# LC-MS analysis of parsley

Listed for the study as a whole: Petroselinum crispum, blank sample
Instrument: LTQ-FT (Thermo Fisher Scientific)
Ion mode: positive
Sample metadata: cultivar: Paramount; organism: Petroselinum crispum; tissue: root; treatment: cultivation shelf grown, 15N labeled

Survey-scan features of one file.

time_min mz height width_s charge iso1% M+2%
104.08 919.5860 4.4e4 11 1 66 17
104.08 788.6111 3.6e4 26 1 36 -
104.11 505.3316 6.1e4 13 1 46 -
104.14 614.2795 6.8e4 11 - - -
104.14 552.8535 6.0e4 11 - - -
104.14 502.5954 3.9e4 13 - - -
104.14 536.3739 3.1e4 15 1 29 -
104.14 394.8997 3.0e4 28 - - -
104.14 832.5889 2.8e4 11 1 63 -
104.14 609.2711 2.5e4 10 - - -
104.16 691.0614 6.1e4 11 - - -
104.16 853.5183 4.5e4 11 1 68 -
104.16 949.5976 2.8e4 10 1 77 -
104.19 391.2633 5.2e4 16 1 28 -
104.19 613.2598 3.7e4 14 1 53 -
104.19 789.7805 3.6e4 13 - - -
104.19 883.5291 3.6e4 10 1 56 -
104.19 481.3429 3.5e4 13 - - -
104.19 1382.0748 3.5e4 10 - - -
104.19 496.3789 2.8e4 14 1 43 -
104.22 423.2821 4.3e4 14 1 38 -
104.22 457.3502 3.9e4 40 - - -
104.30 614.2664 5.2e4 10 - - -
104.30 552.8422 4.7e4 16 - - -
104.30 691.0480 4.5e4 16 - - -
104.30 502.5863 2.6e4 19 - - -
104.38 568.5490 5.0e4 18 1 36 -
104.38 502.6004 2.8e4 9 - - -
104.41 561.3791 6.3e4 13 1 42 -
104.41 691.0830 4.6e4 11 - - -
104.41 600.4188 2.8e4 15 1 50 -
104.44 599.4101 3.2e4 19 - - -
104.47 614.2689 3.0e4 10 - - -
104.51 502.5952 3.0e4 12 - - -
104.54 691.0647 4.9e4 34 - - -
104.54 1382.0874 2.7e4 18 - - -
104.57 502.6007 2.9e4 16 - - -
104.68 552.8656 4.4e4 14 - - -
104.68 502.6076 2.9e4 18 - - -
104.71 614.2957 5.5e4 26 - - -
104.71 691.0801 4.7e4 28 - - -
104.74 552.8669 4.4e4 17 - - -
104.74 694.4971 3.0e4 95 - - -
104.84 614.3058 4.7e4 18 - - -
104.87 282.2792 4.5e4 13 - - -
104.87 552.8740 3.9e4 11 - - -
104.91 594.5647 9.3e4 15 1 31 -
104.91 691.0935 4.3e4 11 - - -
104.94 552.8847 4.0e4 15 - - -
105.00 614.2860 5.1e4 17 - - -
105.00 614.2959 3.2e4 13 - - -
105.12 371.1011 3.4e4 10 - - -
